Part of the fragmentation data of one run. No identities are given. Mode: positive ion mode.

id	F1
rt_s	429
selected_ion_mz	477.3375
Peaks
> 472.323	0.143
> 471.821	0.204
> 471.323	0.164
> 469.848	0.357
> 469.343	0.782
> 468.843	1.000
> 462.384	0.107
> 460.326	0.200
> 444.383	0.121
> 443.359	0.132
> 398.133	0.111
> 370.733	0.139
> 362.226	0.254
> 285.276	0.107
> 273.694	0.114
> 251.123	0.136
> 133.084	0.161
> 124.083	0.125
$$$$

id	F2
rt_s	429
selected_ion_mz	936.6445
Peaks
> 934.630	0.565
> 934.061	0.652
> 919.662	0.674
> 902.481	0.565
> 861.874	0.544
> 772.850	0.587
> 711.873	0.544
> 678.670	0.783
> 651.315	0.674
> 592.279	0.565
> 513.252	0.522
> 429.314	0.544
> 395.360	1.000
> 349.283	0.544
> 203.125	0.544
> 175.106	0.544
> 156.091	0.565
> 145.105	0.500
$$$$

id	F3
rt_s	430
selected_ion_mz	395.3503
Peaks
> 289.289	0.259
> 275.269	0.302
> 256.215	0.246
> 255.210	0.319
> 201.164	0.259
> 199.150	0.272
> 185.131	0.233
> 173.130	0.410
> 161.129	0.254
> 159.117	0.840
> 147.115	0.556
> 145.099	1.000
> 133.101	0.608
> 131.084	0.414
> 119.083	0.246
> 117.066	0.250
> 111.115	0.297
> 95.084	0.237
$$$$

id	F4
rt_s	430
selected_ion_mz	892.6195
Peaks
> 877.627	0.464
> 876.635	0.464
> 875.628	1.000
> 761.880	0.317
> 704.472	0.268
> 655.976	0.268
> 512.365	0.281
> 419.229	0.293
> 397.254	0.293
> 312.176	0.256
> 309.191	0.268
> 295.249	0.268
> 295.143	0.293
> 285.282	0.281
> 134.086	0.317
> 117.098	0.342
> 117.065	0.293
> 113.130	0.268
$$$$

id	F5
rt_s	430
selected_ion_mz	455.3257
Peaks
> 449.805	0.231
> 449.310	0.371
> 447.838	0.143
> 447.328	0.734
> 446.832	1.000
> 439.323	0.120
> 437.342	0.096
> 424.813	0.120
> 349.774	0.126
> 348.725	0.167
> 340.211	0.123
> 325.286	0.219
> 308.223	0.117
> 210.116	0.120
> 177.113	0.140
> 141.117	0.135
> 133.084	0.208
> 102.069	0.102
$$$$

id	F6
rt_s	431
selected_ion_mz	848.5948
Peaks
> 845.493	0.132
> 833.610	0.160
> 832.604	0.509
> 831.600	1.000
> 523.421	0.137
> 507.324	0.127
> 371.224	0.184
> 285.275	0.255
> 265.165	0.255
> 254.046	0.141
> 221.139	0.179
> 179.127	0.127
> 177.167	0.132
> 177.111	0.382
> 133.084	0.236
> 121.070	0.146
> 117.092	0.217
> 97.100	0.137
$$$$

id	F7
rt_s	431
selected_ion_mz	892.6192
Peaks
> 890.678	0.471
> 876.639	1.000
> 875.625	0.843
> 737.672	0.510
> 696.857	0.490
> 642.300	0.608
> 608.323	0.471
> 484.200	0.471
> 427.085	0.569
> 409.335	0.490
> 342.182	0.549
> 285.274	0.529
> 221.142	0.471
> 205.196	0.471
> 191.126	0.529
> 187.211	0.510
> 175.091	0.451
> 127.149	0.529
$$$$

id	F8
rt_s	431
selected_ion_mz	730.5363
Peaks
> 713.538	0.421
> 523.393	0.544
> 367.270	0.421
> 365.136	0.719
> 309.226	0.754
> 299.177	0.509
> 291.218	0.684
> 289.235	0.596
> 239.125	0.754
> 232.200	0.438
> 231.195	1.000
> 210.147	0.456
> 201.124	0.438
> 183.099	0.421
> 174.153	0.614
> 173.152	0.491
> 125.093	0.666
> 115.112	0.754
$$$$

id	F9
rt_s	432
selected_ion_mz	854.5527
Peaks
> 851.637	1.000
> 851.551	0.371
> 850.639	0.823
> 836.557	0.419
> 678.936	0.435
> 615.340	0.484
> 593.323	0.468
> 523.359	0.371
> 503.824	0.355
> 427.199	0.355
> 379.266	0.403
> 367.129	0.387
> 365.136	0.710
> 307.261	0.371
> 286.276	0.403
> 285.859	0.468
> 278.226	0.371
> 275.200	0.355
$$$$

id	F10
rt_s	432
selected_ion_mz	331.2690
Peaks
> 329.204	0.046
> 314.275	0.148
> 313.273	1.000
> 257.249	0.078
> 240.241	0.120
> 239.234	0.435
> 221.225	0.066
> 165.164	0.069
> 151.060	0.047
> 150.062	0.133
> 149.058	0.834
> 137.129	0.097
> 137.095	0.046
> 113.131	0.046
> 111.116	0.046
> 109.099	0.146
> 105.032	0.224
> 97.098	0.086
$$$$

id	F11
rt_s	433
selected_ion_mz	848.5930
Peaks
> 833.619	1.000
> 759.988	0.719
> 697.072	0.750
> 566.376	0.844
> 564.371	0.750
> 524.374	0.937
> 478.856	0.750
> 445.124	0.750
> 356.139	0.844
> 348.296	0.719
> 329.305	0.750
> 311.183	0.844
> 303.231	0.781
> 283.206	0.719
> 263.082	0.688
> 231.144	0.781
> 180.058	0.781
> 149.062	0.750
$$$$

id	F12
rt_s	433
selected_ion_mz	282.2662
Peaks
> 266.255	0.187
> 265.250	0.730
> 261.237	0.276
> 247.240	1.000
> 243.230	0.660
> 177.162	0.170
> 163.145	0.198
> 156.136	0.182
> 151.144	0.146
> 149.130	0.265
> 139.110	0.185
> 135.115	0.355
> 125.130	0.181
> 123.115	0.171
> 114.090	0.209
> 111.115	0.302
> 109.099	0.283
> 97.064	0.149
$$$$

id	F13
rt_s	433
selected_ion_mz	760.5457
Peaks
> 746.553	0.127
> 745.554	0.212
> 744.549	0.644
> 743.550	1.000
> 547.331	0.318
> 503.255	0.144
> 449.302	0.182
> 397.244	0.157
> 373.333	0.148
> 353.211	0.140
> 330.305	0.148
> 329.301	0.335
> 293.193	0.153
> 205.153	0.131
> 133.083	0.398
> 131.070	0.182
> 117.089	0.165
> 113.130	0.123
$$$$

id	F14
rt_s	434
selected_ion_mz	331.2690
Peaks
> 329.149	0.041
> 314.273	0.092
> 313.272	0.218
> 277.177	0.043
> 258.248	0.058
> 257.251	0.048
> 240.240	0.044
> 239.234	0.190
> 183.109	0.041
> 173.113	0.048
> 150.064	0.097
> 149.059	1.000
> 139.144	0.043
> 138.056	0.041
> 137.131	0.061
> 131.003	0.041
> 105.032	0.209
> 95.083	0.063
$$$$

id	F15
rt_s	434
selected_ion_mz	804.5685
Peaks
> 787.584	0.758
> 655.421	0.636
> 554.318	1.000
> 549.279	0.636
> 523.396	0.606
> 490.327	0.636
> 481.378	0.909
> 449.315	0.849
> 435.043	0.606
> 411.358	0.818
> 307.215	0.606
> 305.194	0.909
> 285.280	0.636
> 245.070	0.697
> 231.171	0.667
> 171.104	0.606
> 115.054	0.576
> 111.084	0.636
$$$$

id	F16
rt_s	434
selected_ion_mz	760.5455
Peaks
> 757.559	0.325
> 745.562	0.463
> 744.553	0.862
> 743.553	1.000
> 699.532	0.362
> 547.323	0.400
> 449.304	0.313
> 405.158	0.300
> 365.132	0.387
> 285.284	0.313
> 265.168	0.300
> 221.141	0.425
> 184.074	0.313
> 171.096	0.325
> 159.100	0.300
> 133.083	0.800
> 104.080	0.313
> 95.967	0.300
$$$$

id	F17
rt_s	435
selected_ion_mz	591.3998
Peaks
> 430.374	0.062
> 429.370	0.194
> 414.371	0.032
> 413.370	0.049
> 412.364	0.367
> 411.360	1.000
> 365.133	0.035
> 225.163	0.025
> 211.149	0.024
> 185.130	0.032
> 173.131	0.024
> 171.115	0.022
> 163.147	0.025
> 159.112	0.025
> 157.098	0.045
> 131.089	0.022
> 107.084	0.023
> 107.048	0.046
$$$$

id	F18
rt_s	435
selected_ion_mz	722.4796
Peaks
> 720.560	1.000
> 719.564	0.908
> 718.555	0.486
> 675.742	0.316
> 577.817	0.316
> 419.306	0.303
> 380.284	0.303
> 365.130	0.355
> 337.108	0.421
> 330.308	0.500
> 310.107	0.303
> 284.130	0.316
> 259.167	0.303
> 249.190	0.355
> 224.962	0.303
> 178.999	0.289
> 176.099	0.289
> 175.143	0.355
$$$$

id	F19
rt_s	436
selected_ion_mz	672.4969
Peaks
> 657.499	0.091
> 656.500	0.375
> 655.498	1.000
> 611.464	0.082
> 459.279	0.109
> 417.358	0.063
> 397.243	0.074
> 329.308	0.128
> 309.190	0.161
> 285.278	0.198
> 265.161	0.138
> 241.249	0.075
> 177.110	0.186
> 163.074	0.131
> 161.117	0.100
> 133.083	0.201
> 111.114	0.086
> 105.033	0.067
$$$$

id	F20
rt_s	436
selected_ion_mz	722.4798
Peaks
> 719.511	0.561
> 719.464	0.781
> 718.558	0.707
> 663.288	0.537
> 588.605	0.561
> 475.841	0.488
> 387.291	0.585
> 381.108	1.000
> 365.138	0.805
> 349.224	0.537
> 336.892	0.659
> 297.035	0.659
> 276.104	0.683
> 274.837	0.488
> 257.187	0.561
> 182.121	0.512
> 177.088	0.488
> 93.068	0.634
$$$$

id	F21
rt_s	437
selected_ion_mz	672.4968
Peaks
> 657.500	0.085
> 656.500	0.332
> 655.495	1.000
> 612.465	0.065
> 567.439	0.107
> 459.277	0.197
> 343.154	0.133
> 329.304	0.135
> 285.276	0.156
> 265.161	0.080
> 241.249	0.065
> 221.137	0.088
> 177.110	0.157
> 163.075	0.129
> 161.115	0.055
> 149.057	0.059
> 133.085	0.156
> 105.032	0.065
$$$$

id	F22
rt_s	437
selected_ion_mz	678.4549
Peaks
> 675.531	0.037
> 675.484	0.040
> 674.549	0.036
> 670.424	0.030
> 526.415	0.032
> 367.141	0.050
> 366.135	0.302
> 365.134	1.000
> 348.919	0.034
> 339.105	0.052
> 338.106	0.111
> 337.102	0.597
> 326.195	0.033
> 221.141	0.027
> 138.128	0.027
> 133.082	0.028
> 113.058	0.029
> 105.033	0.032
$$$$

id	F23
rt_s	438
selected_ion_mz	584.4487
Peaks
> 569.450	0.067
> 568.447	0.699
> 567.446	1.000
> 523.419	0.056
> 479.396	0.091
> 435.369	0.086
> 371.225	0.248
> 330.295	0.138
> 329.305	0.093
> 327.201	0.089
> 309.190	0.081
> 285.277	0.155
> 265.163	0.086
> 221.138	0.125
> 195.119	0.072
> 177.109	0.239
> 133.085	0.145
> 117.089	0.072
$$$$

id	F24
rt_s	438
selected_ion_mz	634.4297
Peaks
> 632.797	0.190
> 631.502	0.240
> 587.458	0.190
> 471.225	0.198
> 386.998	0.231
> 339.213	0.215
> 338.106	0.289
> 337.100	1.000
> 323.204	0.182
> 305.131	0.182
> 276.265	0.198
> 261.043	0.223
> 239.239	0.207
> 239.088	0.182
> 151.073	0.182
> 133.084	0.248
> 125.133	0.207
> 109.030	0.240
$$$$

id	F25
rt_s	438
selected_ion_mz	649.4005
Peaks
> 617.176	0.074
> 459.380	0.063
> 432.372	0.060
> 395.333	0.060
> 384.189	0.060
> 365.129	0.063
> 364.092	0.068
> 339.105	0.074
> 338.104	0.251
> 337.103	1.000
> 308.253	0.063
> 292.736	0.074
> 287.131	0.066
> 268.138	0.063
> 173.094	0.066
> 163.114	0.063
> 154.919	0.060
> 142.006	0.068
$$$$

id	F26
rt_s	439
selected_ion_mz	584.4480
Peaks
> 569.452	0.090
> 568.450	0.330
> 567.445	1.000
> 523.404	0.034
> 479.393	0.034
> 372.230	0.057
> 371.226	0.132
> 353.214	0.034
> 330.313	0.032
> 329.302	0.144
> 285.276	0.141
> 283.169	0.042
> 265.161	0.057
> 241.249	0.035
> 221.136	0.096
> 197.227	0.036
> 177.110	0.197
> 133.085	0.193
$$$$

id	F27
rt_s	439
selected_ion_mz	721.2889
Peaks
> 719.479	0.113
> 719.429	0.121
> 642.376	0.117
> 379.195	0.137
> 377.191	0.160
> 365.133	1.000
> 345.129	0.137
> 344.161	0.148
> 343.151	0.398
> 251.091	0.391
> 250.086	0.692
> 232.074	0.477
> 178.093	0.238
> 177.091	0.492
> 164.078	0.383
> 163.071	0.730
> 106.034	0.192
> 105.031	0.453
$$$$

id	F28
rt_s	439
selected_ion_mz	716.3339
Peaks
> 699.332	0.149
> 578.299	0.157
> 577.304	0.349
> 539.792	0.110
> 384.187	0.180
> 378.197	0.486
> 377.192	1.000
> 365.136	0.122
> 355.283	0.247
> 343.149	0.141
> 201.036	0.106
> 178.095	0.349
> 177.088	0.988
> 163.074	0.145
> 123.039	0.137
> 111.042	0.165
> 106.037	0.161
> 105.032	0.639
$$$$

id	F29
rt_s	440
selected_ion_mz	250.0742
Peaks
> 233.075	0.172
> 232.074	1.000
> 231.940	0.036
> 231.212	0.055
> 220.075	0.071
> 204.077	0.188
> 203.072	0.198
> 202.065	0.060
> 201.054	0.066
> 182.095	0.074
> 179.068	0.092
> 178.073	0.063
> 176.060	0.196
> 151.051	0.051
> 150.051	0.033
> 147.043	0.038
> 139.039	0.071
> 105.035	0.101
$$$$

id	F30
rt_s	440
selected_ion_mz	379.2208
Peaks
> 362.201	0.027
> 337.105	0.070
> 299.155	0.028
> 268.101	0.033
> 251.088	0.322
> 250.085	1.000
> 233.078	0.069
> 232.074	0.351
> 205.084	0.061
> 204.078	0.221
> 203.074	0.118
> 202.063	0.028
> 195.081	0.029
> 177.068	0.114
> 176.060	0.050
> 157.025	0.039
> 109.144	0.023
> 105.033	0.043
$$$$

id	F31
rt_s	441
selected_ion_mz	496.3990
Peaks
> 481.399	0.062
> 480.395	0.229
> 479.393	1.000
> 435.368	0.019
> 391.337	0.026
> 329.304	0.055
> 285.277	0.088
> 284.178	0.032
> 283.174	0.191
> 265.159	0.014
> 241.250	0.031
> 239.147	0.015
> 221.137	0.048
> 197.226	0.014
> 177.111	0.130
> 133.085	0.088
> 125.132	0.014
> 117.091	0.018
$$$$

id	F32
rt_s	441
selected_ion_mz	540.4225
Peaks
> 537.344	0.074
> 525.423	0.074
> 524.425	0.271
> 523.541	0.048
> 523.418	1.000
> 367.278	0.052
> 329.307	0.137
> 328.201	0.098
> 327.198	0.231
> 287.255	0.048
> 285.276	0.056
> 241.248	0.064
> 221.139	0.058
> 201.036	0.046
> 177.111	0.175
> 163.071	0.056
> 133.085	0.157
> 123.040	0.054
$$$$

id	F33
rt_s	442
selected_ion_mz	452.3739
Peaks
> 437.370	0.070
> 436.368	0.214
> 435.366	1.000
> 392.339	0.038
> 369.292	0.047
> 329.305	0.045
> 286.273	0.040
> 285.275	0.056
> 241.251	0.052
> 240.153	0.036
> 239.147	0.375
> 197.225	0.043
> 195.122	0.035
> 178.112	0.032
> 177.110	0.094
> 151.093	0.032
> 134.092	0.034
> 133.084	0.147
$$$$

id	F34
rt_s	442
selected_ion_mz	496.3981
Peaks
> 482.385	0.068
> 480.398	0.339
> 479.393	1.000
> 443.431	0.052
> 437.334	0.056
> 435.364	0.058
> 337.104	0.066
> 330.309	0.052
> 329.305	0.138
> 285.271	0.134
> 284.181	0.097
> 283.172	0.308
> 265.163	0.064
> 177.110	0.074
> 160.077	0.050
> 133.084	0.118
> 127.145	0.052
> 105.066	0.050
$$$$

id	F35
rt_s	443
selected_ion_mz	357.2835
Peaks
> 355.275	0.096
> 340.294	0.071
> 339.288	0.220
> 323.676	0.061
> 266.255	0.079
> 265.249	0.475
> 247.238	0.124
> 163.073	1.000
> 157.125	0.053
> 153.126	0.049
> 151.144	0.067
> 135.999	0.049
> 135.115	0.112
> 125.133	0.096
> 121.098	0.067
> 109.102	0.081
> 105.032	0.316
> 97.069	0.067
$$$$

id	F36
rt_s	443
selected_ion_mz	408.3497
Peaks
> 393.352	0.043
> 392.343	0.235
> 391.340	1.000
> 376.209	0.025
> 365.134	0.063
> 347.312	0.040
> 285.277	0.041
> 251.045	0.029
> 205.196	0.026
> 197.223	0.066
> 196.124	0.052
> 195.121	0.248
> 177.112	0.052
> 155.176	0.040
> 151.095	0.049
> 133.084	0.104
> 117.089	0.022
> 107.070	0.031
$$$$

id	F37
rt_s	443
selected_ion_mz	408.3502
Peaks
> 393.347	0.039
> 392.342	0.228
> 391.340	1.000
> 365.137	0.019
> 347.314	0.026
> 329.297	0.016
> 285.276	0.062
> 197.226	0.021
> 196.126	0.043
> 195.120	0.308
> 178.113	0.015
> 177.111	0.093
> 151.095	0.022
> 133.084	0.148
> 127.147	0.018
> 113.130	0.015
> 107.068	0.022
> 89.058	0.017
$$$$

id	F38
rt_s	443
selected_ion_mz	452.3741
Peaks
> 437.372	0.060
> 436.368	0.340
> 435.366	1.000
> 391.335	0.073
> 369.231	0.065
> 365.127	0.060
> 329.308	0.069
> 285.278	0.085
> 241.252	0.069
> 240.152	0.056
> 239.148	0.350
> 207.140	0.054
> 177.110	0.073
> 145.115	0.056
> 141.164	0.054
> 141.112	0.108
> 133.085	0.169
> 89.061	0.054
$$$$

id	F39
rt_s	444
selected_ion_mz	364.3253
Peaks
> 348.317	0.129
> 347.372	0.031
> 347.315	0.535
> 344.204	0.028
> 325.171	0.031
> 319.192	0.032
> 285.279	0.085
> 244.104	0.049
> 243.096	0.048
> 241.265	0.036
> 197.222	0.047
> 165.077	0.028
> 164.082	0.028
> 151.095	1.000
> 139.151	0.031
> 133.085	0.333
> 128.063	0.028
> 105.033	0.031
$$$$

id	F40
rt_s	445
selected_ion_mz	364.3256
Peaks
> 349.315	0.120
> 348.320	0.173
> 347.314	0.863
> 333.296	0.072
> 309.712	0.072
> 303.282	0.089
> 295.102	0.084
> 267.267	0.064
> 244.107	0.064
> 170.154	0.067
> 152.098	0.070
> 151.095	1.000
> 133.085	0.318
> 129.155	0.064
> 117.093	0.064
> 114.145	0.075
> 107.070	0.111
> 89.059	0.072
$$$$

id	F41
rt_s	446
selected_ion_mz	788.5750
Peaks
> 772.588	0.201
> 771.592	0.255
> 521.469	0.154
> 517.318	0.161
> 425.282	0.228
> 365.141	0.221
> 351.222	0.161
> 337.095	0.315
> 232.194	0.315
> 231.195	0.718
> 201.014	0.161
> 193.201	0.168
> 183.139	0.188
> 173.152	1.000
> 163.075	0.168
> 159.132	0.154
> 151.037	0.154
> 117.088	0.268
$$$$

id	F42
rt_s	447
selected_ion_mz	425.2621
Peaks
> 423.444	0.467
> 423.356	0.489
> 423.205	0.511
> 411.372	0.511
> 365.138	0.445
> 350.142	0.445
> 303.269	0.533
> 263.116	0.511
> 261.108	1.000
> 231.047	0.489
> 205.190	0.467
> 191.143	0.600
> 155.036	0.511
> 149.132	0.511
> 143.069	0.422
> 130.074	0.578
> 113.058	0.511
> 111.046	0.555
$$$$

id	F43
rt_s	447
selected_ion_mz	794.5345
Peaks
> 791.625	0.476
> 790.603	0.587
> 751.968	0.381
> 724.511	0.318
> 697.429	0.318
> 633.012	0.333
> 632.562	0.365
> 483.391	0.318
> 481.276	0.826
> 451.091	0.445
> 389.250	0.445
> 366.145	0.428
> 365.138	1.000
> 337.096	0.603
> 309.271	0.397
> 209.162	0.349
> 119.083	0.302
> 107.083	0.333
$$$$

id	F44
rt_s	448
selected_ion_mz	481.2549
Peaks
> 466.393	0.735
> 465.370	0.706
> 338.106	0.676
> 333.010	0.676
> 318.166	0.735
> 297.083	0.824
> 275.183	0.676
> 271.207	0.618
> 258.099	0.676
> 251.057	0.706
> 216.006	0.618
> 199.144	0.618
> 164.076	0.765
> 163.076	1.000
> 157.097	0.735
> 151.117	0.676
> 141.112	0.971
> 99.045	0.618
$$$$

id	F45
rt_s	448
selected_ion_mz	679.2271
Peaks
> 677.584	0.039
> 593.318	0.038
> 454.217	0.036
> 383.139	0.038
> 367.136	0.085
> 366.137	0.251
> 365.134	1.000
> 339.199	0.043
> 338.106	0.263
> 337.102	0.667
> 327.288	0.038
> 319.192	0.038
> 259.059	0.038
> 249.092	0.036
> 165.127	0.044
> 163.070	0.046
> 145.100	0.038
> 121.098	0.036
$$$$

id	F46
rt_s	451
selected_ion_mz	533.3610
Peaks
> 531.392	0.163
> 531.358	0.226
> 531.327	0.169
> 527.849	0.221
> 527.354	0.200
> 525.864	0.216
> 525.372	0.279
> 524.867	0.990
> 457.345	0.701
> 453.398	0.311
> 452.390	0.679
> 435.364	0.332
> 337.102	0.221
> 310.280	0.179
> 309.277	1.000
> 133.086	0.242
> 125.100	0.147
> 109.099	0.153
$$$$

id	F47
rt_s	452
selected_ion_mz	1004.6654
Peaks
> 793.380	0.114
> 760.876	0.109
> 726.810	0.109
> 559.305	0.122
> 503.396	0.162
> 336.345	0.096
> 327.212	0.162
> 310.280	0.555
> 309.277	1.000
> 297.158	0.096
> 293.029	0.109
> 192.076	0.109
> 183.147	0.100
> 151.122	0.100
> 147.119	0.096
> 135.120	0.100
> 133.089	0.100
> 128.058	0.114
$$$$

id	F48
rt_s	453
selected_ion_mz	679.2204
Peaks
> 548.818	0.029
> 521.380	0.028
> 433.171	0.029
> 383.003	0.029
> 371.684	0.028
> 368.143	0.032
> 367.138	0.050
> 366.137	0.326
> 365.134	1.000
> 362.239	0.029
> 338.106	0.082
> 337.104	0.577
> 325.173	0.030
> 306.303	0.034
> 267.156	0.034
> 230.893	0.029
> 137.095	0.028
> 125.093	0.029
$$$$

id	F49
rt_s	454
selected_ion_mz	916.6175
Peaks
> 900.636	0.093
> 899.632	0.252
> 897.995	0.100
> 822.619	0.093
> 691.503	0.104
> 675.474	0.104
> 657.976	0.100
> 411.941	0.096
> 310.280	0.452
> 309.334	0.096
> 309.277	1.000
> 293.206	0.093
> 247.928	0.085
> 245.136	0.107
> 149.132	0.085
> 107.081	0.085
> 101.058	0.085
> 91.054	0.093
$$$$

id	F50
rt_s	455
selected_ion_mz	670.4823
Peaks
> 659.469	0.089
> 653.475	0.132
> 485.833	0.085
> 365.132	0.372
> 353.069	0.097
> 332.150	0.089
> 329.269	0.089
> 329.197	0.101
> 307.947	0.089
> 300.220	0.116
> 283.261	1.000
> 265.161	0.143
> 227.126	0.085
> 183.107	0.085
> 177.109	0.085
> 163.070	0.167
> 107.083	0.085
> 105.029	0.109
$$$$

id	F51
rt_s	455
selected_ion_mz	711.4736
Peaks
> 709.277	0.063
> 708.959	0.057
> 627.437	0.052
> 575.349	0.059
> 513.365	0.050
> 384.195	0.050
> 367.137	0.116
> 366.138	0.705
> 365.134	1.000
> 339.341	0.050
> 338.100	0.084
> 337.097	0.082
> 293.005	0.048
> 262.143	0.048
> 247.883	0.050
> 227.124	0.057
> 221.123	0.050
> 137.128	0.052
$$$$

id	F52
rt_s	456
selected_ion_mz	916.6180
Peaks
> 900.624	0.128
> 899.627	0.220
> 789.992	0.140
> 651.523	0.108
> 619.373	0.108
> 603.303	0.128
> 579.094	0.100
> 573.419	0.104
> 510.342	0.104
> 441.352	0.140
> 310.279	0.260
> 309.274	1.000
> 309.192	0.096
> 291.265	0.104
> 247.930	0.096
> 195.135	0.100
> 177.106	0.100
> 133.082	0.124
$$$$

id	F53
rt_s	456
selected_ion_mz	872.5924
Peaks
> 857.616	0.068
> 856.693	0.062
> 855.607	0.076
> 721.951	0.065
> 486.346	0.062
> 442.272	0.065
> 441.373	0.062
> 335.288	0.098
> 333.202	0.060
> 310.283	0.293
> 309.277	1.000
> 247.141	0.068
> 223.153	0.068
> 169.100	0.068
> 153.010	0.060
> 135.112	0.060
> 119.083	0.081
> 93.066	0.068
$$$$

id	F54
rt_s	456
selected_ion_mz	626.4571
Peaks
> 610.450	0.159
> 609.456	0.135
> 546.403	0.224
> 545.403	0.290
> 471.354	0.098
> 395.371	0.090
> 382.116	0.110
> 365.143	0.090
> 284.263	0.151
> 283.261	1.000
> 275.190	0.102
> 265.174	0.090
> 201.025	0.094
> 187.110	0.098
> 145.105	0.086
> 124.077	0.106
> 119.083	0.102
> 95.084	0.102
$$$$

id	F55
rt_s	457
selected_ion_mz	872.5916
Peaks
> 869.566	0.093
> 856.599	0.142
> 855.599	0.154
> 605.618	0.099
> 316.204	0.080
> 310.281	0.247
> 309.276	1.000
> 305.760	0.071
> 295.293	0.083
> 262.291	0.071
> 242.119	0.071
> 239.137	0.077
> 203.108	0.074
> 189.166	0.077
> 133.085	0.114
> 125.091	0.071
> 111.114	0.074
> 107.085	0.068
$$$$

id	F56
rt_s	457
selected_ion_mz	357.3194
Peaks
> 340.287	0.050
> 332.230	0.063
> 321.314	0.138
> 303.335	0.052
> 303.302	0.106
> 223.198	0.063
> 199.163	0.065
> 163.073	1.000
> 153.128	0.052
> 151.095	0.052
> 139.108	0.088
> 138.103	0.054
> 113.098	0.052
> 112.117	0.052
> 109.098	0.056
> 107.081	0.048
> 105.032	0.457
> 93.068	0.050
$$$$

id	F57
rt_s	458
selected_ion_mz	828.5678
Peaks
> 826.577	0.101
> 825.972	0.068
> 813.583	0.074
> 692.821	0.071
> 384.187	0.074
> 310.281	0.335
> 309.276	1.000
> 271.279	0.065
> 261.143	0.068
> 231.196	0.139
> 198.124	0.074
> 173.150	0.082
> 163.109	0.087
> 155.021	0.068
> 149.020	0.065
> 133.088	0.098
> 109.103	0.065
> 107.046	0.065
$$$$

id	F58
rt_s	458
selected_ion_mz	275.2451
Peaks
> 258.250	0.250
> 257.246	1.000
> 201.184	0.076
> 187.169	0.104
> 178.158	0.033
> 163.145	0.033
> 159.140	0.048
> 159.112	0.031
> 153.123	0.043
> 150.136	0.066
> 143.103	0.033
> 132.109	0.040
> 125.096	0.033
> 117.088	0.061
> 109.098	0.044
> 103.071	0.037
> 101.058	0.034
> 89.056	0.033
$$$$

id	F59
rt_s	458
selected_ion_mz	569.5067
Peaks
> 567.367	0.240
> 552.529	0.320
> 551.522	1.000
> 551.435	0.240
> 532.321	0.216
> 415.257	0.208
> 331.213	0.288
> 301.237	0.208
> 301.208	0.432
> 297.230	0.200
> 239.236	0.832
> 189.103	0.224
> 155.103	0.208
> 139.140	0.200
> 137.135	0.232
> 131.087	0.296
> 117.037	0.224
> 99.062	0.624
$$$$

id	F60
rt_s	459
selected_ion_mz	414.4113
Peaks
> 412.356	0.088
> 411.360	0.088
> 397.421	0.466
> 396.416	1.000
> 379.409	0.078
> 378.406	0.078
> 352.389	0.088
> 338.317	0.062
> 299.215	0.075
> 295.208	0.067
> 273.028	0.083
> 241.158	0.065
> 239.124	0.088
> 160.122	0.070
> 121.098	0.062
> 115.110	0.060
> 109.095	0.067
> 107.085	0.067
$$$$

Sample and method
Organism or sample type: Homo sapiens
Instrument: maXis
Sample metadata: material: skin swab
Project: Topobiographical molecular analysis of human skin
